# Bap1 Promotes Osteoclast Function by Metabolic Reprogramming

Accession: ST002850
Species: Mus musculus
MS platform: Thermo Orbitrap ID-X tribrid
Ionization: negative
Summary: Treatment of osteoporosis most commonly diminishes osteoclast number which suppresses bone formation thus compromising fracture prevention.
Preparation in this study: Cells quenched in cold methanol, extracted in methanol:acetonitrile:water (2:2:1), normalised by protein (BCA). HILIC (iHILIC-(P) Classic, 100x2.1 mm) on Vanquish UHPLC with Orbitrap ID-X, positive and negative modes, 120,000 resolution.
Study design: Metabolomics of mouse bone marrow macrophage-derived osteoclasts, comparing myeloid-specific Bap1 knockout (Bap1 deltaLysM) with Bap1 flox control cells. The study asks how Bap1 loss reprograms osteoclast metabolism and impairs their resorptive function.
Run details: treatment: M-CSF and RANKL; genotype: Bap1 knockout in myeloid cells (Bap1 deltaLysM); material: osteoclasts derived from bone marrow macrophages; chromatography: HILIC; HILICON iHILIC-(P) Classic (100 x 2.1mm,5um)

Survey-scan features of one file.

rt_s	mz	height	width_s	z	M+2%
332	80.957	4.1e3	9	-	-
332	124.020	3.2e3	12	-	-
333	500.052	3.5e4	12	-	-
333	625.063	2.2e4	12	-	-
333	249.030	1.3e4	12	-	-
333	374.038	9.1e3	10	-	-
333	69.342	6.3e3	10	-	-
333	124.422	5.1e3	12	-	-
333	123.595	4.8e3	12	-	-
333	83.233	2.9e3	7	-	-
335	626.056	2.5e4	12	-	-
335	124.015	9.3e3	9	-	-
335	249.031	8.7e3	10	-	-
335	124.018	7.5e3	12	-	-
335	521.037	7.2e3	14	-	-
337	124.012	3.0e4	15	-	-
337	124.017	1.5e4	15	-	-
337	124.049	5.6e3	14	-	-
338	179.056	2.0e4	10	-	-
338	120.067	3.5e3	25	-	-
340	134.047	3.2e4	12	-	-
340	164.000	1.1e4	19	-	-
340	260.023	8.4e3	12	-	-
342	83.025	4.3e4	54	-	-
342	173.496	3.8e4	12	-	-
342	123.902	3.0e4	20	-	-
342	75.009	3.0e4	19	-	-
342	458.049	2.0e4	8	-	-
342	126.905	1.9e4	31	-	-
342	493.053	1.6e4	7	-	-
342	227.202	1.5e4	13	-	-
342	115.051	1.2e4	32	-	-
342	249.055	1.2e4	7	-	-
342	237.125	1.1e4	10	-	-
342	279.233	1.0e4	13	-	-
342	175.047	1.0e4	8	-	-
342	170.997	8.0e3	13	-	-
342	124.040	7.0e3	70	-	-
342	77.013	7.0e3	8	-	-
342	269.249	6.4e3	13	-	-
342	159.066	6.0e3	13	-	-
342	84.009	5.8e3	19	-	-
342	241.217	5.8e3	13	-	-
342	110.025	5.5e3	29	-	-
342	270.813	5.3e3	17	-	-
342	93.035	4.9e3	60	-	-
342	123.056	4.8e3	24	-	-
342	96.985	4.8e3	17	-	-
342	207.990	4.7e3	14	-	-
342	286.060	4.6e3	12	-	-
342	94.030	4.5e3	22	-	-
342	137.024	4.3e3	13	-	-
342	101.061	3.3e3	15	-	-
343	178.051	3.7e4	15	-	-
343	173.496	3.7e4	10	-	-
343	143.035	3.3e4	12	-	-
343	145.051	3.3e4	8	-	-
343	293.176	3.2e4	13	1	-
343	76.970	3.1e4	32	-	-
343	93.009	3.1e4	12	-	-
343	161.045	3.0e4	13	-	-
343	78.959	3.0e4	10	-	-
343	71.014	2.9e4	10	-	-
343	95.980	2.6e4	25	-	-
343	86.515	2.6e4	8	-	-
343	87.009	2.5e4	13	-	-
343	308.099	2.1e4	17	-	-
343	281.249	2.1e4	15	-	-
343	119.035	2.0e4	10	-	-
343	86.514	1.8e4	10	-	-
343	98.967	1.8e4	15	-	-
343	77.014	1.7e4	7	-	-
343	96.977	1.6e4	27	-	-
343	266.088	1.6e4	7	-	-
343	222.062	1.5e4	8	-	-
343	215.033	1.3e4	12	-	-
343	239.077	1.3e4	8	-	-
343	424.034	1.2e4	8	-	-
343	152.002	1.1e4	12	-	-
343	109.041	9.5e3	12	-	-
343	225.999	9.3e3	8	-	-
343	115.040	9.1e3	10	-	-
343	68.014	8.8e3	12	-	-
343	225.062	8.8e3	7	-	-
343	372.051	8.8e3	7	-	-
343	127.897	7.7e3	12	-	-
343	103.040	7.2e3	29	-	-
343	78.957	7.0e3	8	-	-
343	74.991	6.8e3	12	-	-
343	73.030	6.8e3	19	-	-
343	164.072	6.4e3	17	-	-
343	796.170	6.4e3	7	-	-
343	141.021	5.8e3	24	-	-
343	149.046	5.7e3	8	-	-
343	69.009	5.6e3	15	-	-
343	126.031	5.5e3	15	-	-
343	143.071	5.4e3	12	-	-
343	242.052	5.1e3	10	-	-
343	81.046	4.9e3	27	-	-
343	246.018	4.7e3	13	-	-
